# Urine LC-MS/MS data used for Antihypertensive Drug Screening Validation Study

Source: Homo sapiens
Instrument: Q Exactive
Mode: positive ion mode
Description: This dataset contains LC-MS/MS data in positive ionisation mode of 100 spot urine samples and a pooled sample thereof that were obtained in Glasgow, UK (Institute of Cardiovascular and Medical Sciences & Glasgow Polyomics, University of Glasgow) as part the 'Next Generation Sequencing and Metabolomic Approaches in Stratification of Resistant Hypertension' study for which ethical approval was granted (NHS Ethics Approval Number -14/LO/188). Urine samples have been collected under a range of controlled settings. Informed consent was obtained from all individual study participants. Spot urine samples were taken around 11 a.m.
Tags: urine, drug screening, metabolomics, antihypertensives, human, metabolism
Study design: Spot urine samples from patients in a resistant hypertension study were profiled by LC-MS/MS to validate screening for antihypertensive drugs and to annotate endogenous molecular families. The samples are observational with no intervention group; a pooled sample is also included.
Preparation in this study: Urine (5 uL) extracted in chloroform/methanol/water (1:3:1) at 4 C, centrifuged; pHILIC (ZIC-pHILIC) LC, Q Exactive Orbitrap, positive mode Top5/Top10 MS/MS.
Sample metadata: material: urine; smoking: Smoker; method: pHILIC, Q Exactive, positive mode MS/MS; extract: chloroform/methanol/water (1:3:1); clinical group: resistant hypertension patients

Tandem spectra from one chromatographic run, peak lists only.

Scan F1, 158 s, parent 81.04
53.9977 / 31
54.0342 / 100

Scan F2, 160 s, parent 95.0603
53.9977 / 100
54.0342 / 73
65.0765 / 1
67.0294 / 2
68.0496 / 3
95.0602 / 27

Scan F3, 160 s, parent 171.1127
55.0547 / 11
57.0574 / 10
58.0651 / 3
72.0446 / 22
83.0851 / 4
84.0802 / 10
89.0707 / 10
100.1125 / 11
108.0804 / 10
114.0911 / 2
125.1076 / 100
126.0916 / 2
154.0867 / 2
171.1133 / 84

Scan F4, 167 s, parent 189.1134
62.9819 / 28
66.0340 / 52
106.9051 / 6
107.0604 / 100
129.9658 / 6
148.0867 / 40
182.1552 / 6
189.1128 / 68

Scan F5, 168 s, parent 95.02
53.9978 / 100
54.0343 / 68
67.0289 / 2
68.0496 / 2
91.0658 / 2

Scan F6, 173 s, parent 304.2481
53.0026 / 7
55.0546 / 11
69.0699 / 82
71.0492 / 2
83.0858 / 2
91.0543 / 7
111.1172 / 100
191.0766 / 1
199.1683 / 13

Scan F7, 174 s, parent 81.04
53.9978 / 39
54.0343 / 100

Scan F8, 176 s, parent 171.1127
55.0544 / 13
57.0574 / 9
72.0446 / 25
83.0858 / 3
84.0810 / 9
89.0708 / 15
100.1115 / 7
108.0805 / 10
112.0758 / 2
120.0453 / 2
125.1077 / 100
126.0917 / 8
144.1128 / 2
171.1133 / 80

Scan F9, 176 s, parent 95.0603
52.9686 / 1
53.9978 / 100
54.0343 / 66
58.9909 / 2
67.0289 / 2
68.0497 / 3
95.0602 / 29

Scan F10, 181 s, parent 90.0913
57.9620 / 2
69.0101 / 2
70.0655 / 12
72.0810 / 100
90.0912 / 47

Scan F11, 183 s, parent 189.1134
62.9819 / 27
64.9274 / 11
66.0341 / 46
81.9617 / 5
107.0604 / 100
148.0865 / 42
166.1339 / 6
173.0188 / 6
189.1129 / 78

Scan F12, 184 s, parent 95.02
53.9978 / 100
54.0343 / 78
67.0294 / 2
68.0496 / 4
79.0278 / 1

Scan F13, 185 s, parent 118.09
52.9675 / 10
58.0654 / 100
59.0730 / 56
74.8941 / 12

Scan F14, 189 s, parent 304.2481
53.0027 / 6
55.0547 / 12
57.0700 / 1
69.0700 / 78
71.0491 / 2
83.0850 / 2
91.0543 / 4
111.1163 / 100
199.1684 / 12
280.1955 / 1

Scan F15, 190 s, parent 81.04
53.9978 / 40
54.0343 / 100

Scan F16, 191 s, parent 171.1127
55.0546 / 12
57.0573 / 11
72.0444 / 31
83.0858 / 3
84.0809 / 9
89.0706 / 15
100.1124 / 8
108.0804 / 3
114.0911 / 3
125.1075 / 100
126.0916 / 3
128.8335 / 2
171.1130 / 90

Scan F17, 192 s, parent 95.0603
53.9978 / 100
54.0343 / 75
67.0289 / 2
68.0496 / 3
95.0599 / 26

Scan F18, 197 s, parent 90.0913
56.0494 / 2
57.0574 / 2
70.0649 / 12
72.0810 / 100
75.9132 / 2
90.0913 / 49

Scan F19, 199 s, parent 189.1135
66.0341 / 56
68.9753 / 6
107.0606 / 100
148.0869 / 56
189.1122 / 88

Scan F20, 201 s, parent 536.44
55.0184 / 100
56.0216 / 22
57.0701 / 13
89.0054 / 12
91.0017 / 46
91.0577 / 54
117.0175 / 24
143.0164 / 20
144.0193 / 15
145.0109 / 73
146.0143 / 29
167.0556 / 32
299.0605 / 51
415.0369 / 15

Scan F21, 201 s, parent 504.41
55.0184 / 72
89.0055 / 39
105.0009 / 5
115.0215 / 20
133.1165 / 5
143.0164 / 100
258.2003 / 4
273.2714 / 4
329.2192 / 4

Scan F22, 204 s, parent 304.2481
53.0023 / 6
55.0544 / 8
57.0700 / 1
67.0544 / 2
69.0701 / 67
71.0492 / 1
91.0543 / 2
111.1165 / 100
199.1683 / 10
291.8603 / 1

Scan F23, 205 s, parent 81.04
53.9978 / 37
54.0343 / 100
55.9929 / 2

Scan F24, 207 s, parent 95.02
53.9977 / 100
54.0342 / 83
67.0294 / 2

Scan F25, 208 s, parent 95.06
53.9977 / 100
54.0342 / 70
67.0289 / 3
95.0600 / 11

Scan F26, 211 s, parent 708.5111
327.0757 / 5
495.2689 / 2
515.4125 / 100
516.4131 / 31
517.4162 / 10
532.4376 / 96
533.4412 / 34
534.4473 / 10
535.4456 / 2
551.3252 / 5
560.4741 / 49
561.4701 / 17
562.4669 / 5
607.3862 / 3

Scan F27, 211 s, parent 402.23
65.0387 / 4
77.9802 / 2
91.0542 / 23
119.0496 / 100
202.0821 / 2
237.1139 / 17
387.9528 / 3

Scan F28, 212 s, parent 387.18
53.0389 / 9
65.0387 / 9
67.0539 / 2
69.0335 / 6
79.0545 / 13
91.0543 / 38
93.0700 / 13
95.0495 / 7
103.0545 / 8
105.0700 / 100
106.0733 / 2
113.0601 / 3
119.0496 / 69
121.0646 / 13

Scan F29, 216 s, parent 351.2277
55.0547 / 10
56.0498 / 37
69.0699 / 5
70.0655 / 1
72.0810 / 1
81.0696 / 5
87.0133 / 1
98.0960 / 100
124.1114 / 17
172.1350 / 2
232.8123 / 1
249.1944 / 64
277.1900 / 74
305.1865 / 22

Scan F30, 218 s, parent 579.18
141.0702 / 4
152.0620 / 5
167.0739 / 8
168.0800 / 32
180.0806 / 5
182.0966 / 8
198.0934 / 3
210.0913 / 17
212.0691 / 8
226.0847 / 23
240.1015 / 8
242.0817 / 6
317.0887 / 14
331.0905 / 100

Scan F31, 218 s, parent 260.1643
57.0700 / 2
94.0650 / 41
111.0443 / 100
113.0602 / 1
141.0544 / 2
146.0602 / 14
158.0965 / 3
186.0909 / 14
204.1027 / 11
224.0738 / 2
260.1628 / 14

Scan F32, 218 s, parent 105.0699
53.0389 / 22
57.9436 / 4
79.0546 / 46
86.9080 / 5
103.0546 / 13
105.0703 / 100

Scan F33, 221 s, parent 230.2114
53.0027 / 7
57.0700 / 78
70.9301 / 6
83.0492 / 23
100.0754 / 7
103.9112 / 6
111.0442 / 15
156.1387 / 100
167.9605 / 7
212.2012 / 46
230.2130 / 30

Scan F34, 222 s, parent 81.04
53.9978 / 37
54.0343 / 100

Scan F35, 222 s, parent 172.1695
53.0023 / 1
55.0543 / 1
57.0702 / 9
60.0445 / 17
62.9288 / 3
74.0964 / 3
107.9505 / 1
116.1067 / 21
126.1104 / 1
130.1587 / 17
162.2019 / 1
172.1692 / 100

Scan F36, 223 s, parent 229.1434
55.0544 / 15
67.0544 / 5
70.0649 / 2
71.0492 / 2
83.0492 / 100
85.0650 / 6
95.0855 / 8
103.0387 / 2
113.0236 / 5
113.0602 / 13
123.0807 / 2
141.0908 / 13
151.0747 / 6
229.1400 / 2

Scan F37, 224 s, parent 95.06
53.9978 / 100
54.0343 / 82
67.0294 / 3
67.0544 / 5
95.0601 / 13

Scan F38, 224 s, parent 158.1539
53.0027 / 3
57.0703 / 18
72.0805 / 3
74.0964 / 2
95.9230 / 2
98.0961 / 3
102.0911 / 36
108.9824 / 2
158.1531 / 100

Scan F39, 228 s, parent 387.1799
51.0232 / 2
53.0391 / 8
65.0389 / 3
69.0336 / 7
79.0539 / 11
81.0336 / 2
83.0492 / 2
91.0544 / 12
93.0701 / 9
95.0489 / 2
103.0545 / 7
105.0702 / 100
119.0497 / 15
121.0647 / 11

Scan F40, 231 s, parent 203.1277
57.0700 / 8
59.0494 / 20
64.0730 / 3
75.9678 / 4
87.0441 / 18
101.0599 / 70
105.0692 / 5
111.0442 / 100
129.0543 / 7
158.1549 / 8
185.1172 / 10

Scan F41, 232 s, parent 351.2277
55.0548 / 9
56.0498 / 38
69.0699 / 5
70.0655 / 1
79.0545 / 1
81.0696 / 5
98.0960 / 100
120.0815 / 3
124.1115 / 13
172.1329 / 3
249.1946 / 74
277.1900 / 81
305.1867 / 29
351.2275 / 3

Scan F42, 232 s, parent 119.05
65.0387 / 26
76.0080 / 3
91.0543 / 100
119.0498 / 36

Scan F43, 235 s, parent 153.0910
53.0389 / 10
53.9379 / 2
55.0547 / 4
67.0544 / 3
91.0543 / 16
93.0699 / 27
95.0495 / 15
110.0608 / 6
111.0808 / 100
135.8184 / 3
153.0919 / 14

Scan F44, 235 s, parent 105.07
51.0231 / 4
53.0389 / 24
79.0538 / 27
103.0536 / 21
105.0702 / 100

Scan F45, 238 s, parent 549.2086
154.0649 / 4
156.0815 / 5
167.0721 / 10
168.0824 / 4
182.0852 / 13
195.0921 / 9
198.0906 / 8
223.0864 / 17
224.0928 / 10
225.1011 / 38
251.0816 / 20
257.1291 / 14
269.0909 / 13
301.1164 / 100

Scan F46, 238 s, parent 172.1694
53.0026 / 1
57.0702 / 9
60.0445 / 17
74.0964 / 2
95.0996 / 1
116.1068 / 19
130.1586 / 14
139.1403 / 1
141.1386 / 1
161.9358 / 1
172.1692 / 100

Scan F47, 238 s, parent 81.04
53.9978 / 31
54.0343 / 100

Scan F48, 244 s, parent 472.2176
67.0545 / 5
69.0699 / 1
81.0696 / 3
86.0961 / 34
91.0543 / 3
107.0488 / 1
109.1012 / 5
119.0855 / 5
122.0727 / 5
137.0957 / 9
153.0920 / 1
165.0907 / 100
261.1485 / 11
279.1568 / 7

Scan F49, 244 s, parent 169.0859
53.0027 / 2
67.0544 / 3
69.0336 / 37
79.0538 / 9
81.0696 / 18
83.0492 / 5
85.0650 / 10
99.0802 / 13
109.0644 / 47
111.0442 / 100
123.0806 / 43
127.0749 / 52
151.0744 / 20
169.0849 / 75

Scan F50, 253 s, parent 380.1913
67.0543 / 24
79.0545 / 13
81.0696 / 74
95.0856 / 9
109.1011 / 26
122.0600 / 9
123.1167 / 100
127.1117 / 8
141.1275 / 11
151.1117 / 9
169.1223 / 32
187.1326 / 61
204.1018 / 48
204.1386 / 7

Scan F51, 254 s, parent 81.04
53.0389 / 2
53.9977 / 39
54.0343 / 100
70.9896 / 2

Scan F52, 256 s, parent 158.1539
53.0027 / 2
57.0702 / 17
59.0494 / 2
102.0910 / 41
113.8442 / 1
131.9055 / 1
158.1549 / 100

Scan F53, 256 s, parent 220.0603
65.0387 / 5
89.0382 / 20
91.0545 / 39
103.0537 / 7
116.0498 / 15
117.0570 / 14
118.0654 / 48
131.0491 / 8
146.0602 / 43
174.0552 / 46
174.0890 / 8
187.8831 / 8
192.0650 / 74
220.0596 / 100

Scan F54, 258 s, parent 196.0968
91.0544 / 15
93.0700 / 11
94.0650 / 17
108.0806 / 20
109.0764 / 13
110.0602 / 16
117.0572 / 15
121.0646 / 16
122.0601 / 12
136.0755 / 48
150.0917 / 100
154.0867 / 11
178.0854 / 82
196.0954 / 88

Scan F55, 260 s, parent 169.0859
67.0544 / 13
69.0335 / 43
79.0538 / 11
81.0703 / 23
85.0650 / 14
86.0960 / 16
99.0802 / 23
100.0754 / 11
109.0644 / 64
111.0442 / 100
123.0806 / 43
127.0749 / 72
151.0749 / 25
169.0844 / 73

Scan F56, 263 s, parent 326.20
53.0390 / 3
57.0337 / 5
60.0811 / 4
67.0544 / 2
81.0336 / 4
84.0809 / 3
85.0286 / 100
108.0207 / 2
109.0287 / 4
144.1009 / 3
165.0907 / 30
183.1007 / 34
267.1213 / 20
326.1976 / 22

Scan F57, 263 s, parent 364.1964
67.0545 / 16
69.0700 / 10
79.0546 / 25
81.0696 / 11
85.0287 / 21
91.0544 / 33
93.0701 / 64
95.0127 / 13
95.0856 / 30
107.0856 / 81
135.1169 / 100
141.0178 / 29
153.1277 / 66
188.1081 / 16

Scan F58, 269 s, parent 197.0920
70.0650 / 33
72.0810 / 10
80.0491 / 10
105.0330 / 32
108.0688 / 16
109.0762 / 55
111.0553 / 11
121.0761 / 19
122.0841 / 19
123.0922 / 17
125.0703 / 17
133.0751 / 14
151.0864 / 100
197.0914 / 74

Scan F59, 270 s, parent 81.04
53.0389 / 3
53.9978 / 33
54.0343 / 100

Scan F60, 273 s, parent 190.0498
65.0387 / 1
69.0699 / 1
72.0808 / 5
89.0382 / 19
110.0598 / 19
116.0498 / 25
127.0750 / 2
130.0658 / 15
134.0599 / 5
144.1016 / 4
162.0551 / 100
173.0815 / 2
190.0488 / 46

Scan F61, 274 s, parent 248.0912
56.0499 / 12
65.0388 / 6
69.0700 / 6
84.0445 / 100
91.0544 / 75
92.0571 / 5
102.0548 / 16
130.0501 / 89
135.1170 / 4
137.0792 / 4
153.1276 / 7
162.0213 / 7
231.1400 / 10
248.0908 / 5

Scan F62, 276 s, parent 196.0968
65.0387 / 11
94.0651 / 15
106.0651 / 9
108.0443 / 9
117.0570 / 11
121.0284 / 30
122.0599 / 17
132.0812 / 20
135.0678 / 10
136.0759 / 19
150.0916 / 75
160.0757 / 11
178.0858 / 91
196.0963 / 100

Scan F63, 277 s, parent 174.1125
55.0548 / 3
56.0499 / 7
57.0337 / 2
57.0700 / 2
82.0653 / 2
91.0552 / 3
100.0394 / 2
100.0755 / 100
105.0335 / 15
118.0860 / 2
129.0654 / 3
130.0500 / 22
147.0769 / 2
156.1018 / 5

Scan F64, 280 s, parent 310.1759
56.0499 / 4
65.0387 / 3
83.0601 / 6
84.0445 / 70
85.0287 / 13
91.0544 / 44
101.0704 / 3
129.0655 / 11
130.0502 / 100
136.0754 / 14
147.0766 / 12
247.1084 / 4
248.0909 / 6
265.1198 / 13

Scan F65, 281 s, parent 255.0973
53.0391 / 15
56.0499 / 10
81.0337 / 50
83.0492 / 2
83.0600 / 6
84.0445 / 100
84.0810 / 17
109.0289 / 37
126.0554 / 13
129.0654 / 6
130.0502 / 81
150.0918 / 13
213.1221 / 5
238.0715 / 6

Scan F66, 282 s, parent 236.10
55.0547 / 3
62.9293 / 26
64.9274 / 27
84.0444 / 4
122.0281 / 3
130.0501 / 8
131.0533 / 3
162.0219 / 2
164.0376 / 2
171.8707 / 6
177.0578 / 4
189.8817 / 100
212.8974 / 56
218.0822 / 3

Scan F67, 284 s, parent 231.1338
56.0498 / 6
70.0650 / 3
84.0445 / 3
84.0810 / 100
89.0389 / 7
110.0596 / 19
116.0498 / 10
125.1077 / 2
126.0915 / 68
162.0548 / 28
185.1292 / 3
189.1228 / 3
190.0505 / 18
213.1251 / 3

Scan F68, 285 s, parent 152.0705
59.0494 / 5
65.0387 / 5
92.0495 / 6
93.0574 / 8
96.0443 / 6
106.0652 / 27
107.0730 / 18
108.0806 / 7
110.0599 / 35
111.0309 / 3
124.0763 / 10
134.0598 / 14
134.0959 / 6
152.0712 / 100

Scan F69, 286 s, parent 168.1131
68.0497 / 12
82.0653 / 2
89.0596 / 3
94.0651 / 4
95.0601 / 13
96.0443 / 2
97.0757 / 3
109.0763 / 100
122.0601 / 10
123.0108 / 2
126.1024 / 14
150.0549 / 6
150.1016 / 7
168.1134 / 30

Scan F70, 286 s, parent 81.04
53.0389 / 2
53.9978 / 33
54.0343 / 100
66.9571 / 2

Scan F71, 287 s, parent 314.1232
60.0810 / 2
67.0544 / 2
81.0336 / 1
85.0287 / 19
94.0652 / 5
95.0601 / 3
95.0727 / 4
109.0526 / 1
110.0597 / 1
123.0678 / 27
138.0909 / 100
182.1296 / 2
255.1579 / 2
269.1109 / 3

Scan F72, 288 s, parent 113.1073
53.0389 / 2
56.0498 / 3
58.0655 / 9
68.0497 / 3
70.0650 / 100
72.0810 / 9
79.0538 / 2
81.0572 / 3
94.0649 / 2
95.0599 / 21
96.0809 / 46
113.1066 / 36

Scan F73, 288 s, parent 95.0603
53.9978 / 100
54.0343 / 62
67.0289 / 3
68.0497 / 2
77.9841 / 2
95.0600 / 23

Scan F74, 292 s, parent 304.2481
53.0025 / 8
55.0544 / 19
60.0809 / 4
67.0544 / 2
69.0701 / 88
71.0492 / 2
83.0858 / 2
85.0287 / 41
111.1165 / 100
125.0957 / 1
145.0493 / 2
199.1687 / 15
227.1268 / 2
286.1062 / 2

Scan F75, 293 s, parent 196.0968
65.0388 / 11
80.0491 / 8
96.0444 / 28
108.0443 / 20
117.0570 / 7
118.0652 / 12
121.0282 / 21
122.0600 / 15
126.0564 / 14
132.0808 / 11
136.0759 / 13
150.0917 / 46
178.0858 / 56
196.0962 / 100

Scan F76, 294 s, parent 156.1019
67.0544 / 9
69.0699 / 8
70.0649 / 27
82.0654 / 36
84.0444 / 9
94.0658 / 9
100.0394 / 26
100.0754 / 18
110.0598 / 55
110.0959 / 23
112.0758 / 54
113.1067 / 48
138.0909 / 59
156.1017 / 100

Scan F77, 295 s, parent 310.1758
56.0499 / 4
65.0387 / 2
83.0602 / 7
84.0445 / 65
85.0287 / 13
91.0544 / 44
101.0714 / 3
129.0655 / 13
130.0502 / 100
136.0755 / 13
147.0767 / 11
247.1067 / 5
248.0911 / 5
265.1200 / 12

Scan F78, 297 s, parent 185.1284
69.0336 / 7
70.0650 / 17
98.0601 / 58
100.0755 / 6
125.1075 / 17
126.0915 / 100
143.1184 / 10
149.0436 / 5
167.0543 / 6
185.1288 / 21

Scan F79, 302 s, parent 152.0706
57.0700 / 7
59.0494 / 7
65.0387 / 3
92.0497 / 6
95.0126 / 8
96.0444 / 66
106.0650 / 12
107.0730 / 9
108.0805 / 10
110.0598 / 44
124.0763 / 14
134.0596 / 15
134.0964 / 6
152.0712 / 100

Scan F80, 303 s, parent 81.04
53.0389 / 6
53.9978 / 38
54.0343 / 100

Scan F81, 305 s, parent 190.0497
67.0420 / 1
81.0338 / 8
82.0653 / 3
84.0803 / 3
85.0644 / 3
89.0382 / 20
102.0910 / 2
110.0599 / 61
116.0499 / 29
130.0642 / 7
134.0594 / 5
144.1013 / 6
162.0553 / 100
190.0489 / 47

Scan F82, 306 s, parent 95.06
53.9978 / 100
54.0343 / 69
67.0294 / 3
68.0497 / 3
78.1130 / 2
85.9787 / 2
95.0599 / 23

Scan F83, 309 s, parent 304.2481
53.0023 / 5
55.0547 / 13
69.0700 / 75
70.0655 / 1
71.0492 / 2
83.0600 / 1
83.0851 / 5
84.0444 / 2
85.0285 / 18
111.1164 / 100
130.0654 / 23
147.0769 / 1
199.1684 / 12
219.1767 / 1

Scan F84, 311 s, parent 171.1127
55.0543 / 6
56.0498 / 7
57.0575 / 10
70.0652 / 7
72.0445 / 15
84.0446 / 46
84.0810 / 12
89.0709 / 8
96.0158 / 8
108.0808 / 12
125.1078 / 100
130.0503 / 22
130.0865 / 8
171.1135 / 85

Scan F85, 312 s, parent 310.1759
56.0499 / 5
83.0601 / 7
84.0446 / 76
85.0279 / 3
91.0544 / 43
101.0704 / 3
129.0656 / 12
130.0502 / 100
136.0757 / 14
147.0768 / 11
219.1122 / 2
247.1083 / 5
248.0911 / 7
265.1159 / 13

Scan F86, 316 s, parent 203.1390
56.0498 / 4
69.9599 / 2
79.0538 / 2
87.0442 / 6
100.0755 / 100
117.0570 / 3
131.0604 / 3
142.0866 / 3
160.0968 / 11
164.0715 / 3
164.1274 / 3

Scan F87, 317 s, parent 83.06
82.9445 / 100

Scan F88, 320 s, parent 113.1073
53.0389 / 3
53.0675 / 1
55.0547 / 2
56.0498 / 3
58.0656 / 11
68.0491 / 2
70.0650 / 100
72.0810 / 7
80.0498 / 2
81.0571 / 6
94.0649 / 2
95.0600 / 18
96.0809 / 51
113.1069 / 36

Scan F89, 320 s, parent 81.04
53.0389 / 5
53.9978 / 35
54.0343 / 100

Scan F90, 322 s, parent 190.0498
65.0387 / 1
81.0338 / 8
82.0652 / 1
84.0810 / 1
85.0650 / 1
89.0382 / 20
110.0599 / 47
116.0498 / 25
130.0657 / 3
134.0594 / 4
144.1013 / 2
162.0551 / 100
190.0487 / 43

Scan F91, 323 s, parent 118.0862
53.0026 / 2
53.0389 / 3
58.0656 / 100
62.0346 / 1
72.0444 / 12
72.0804 / 2
76.0760 / 50
100.0754 / 51
118.0859 / 18
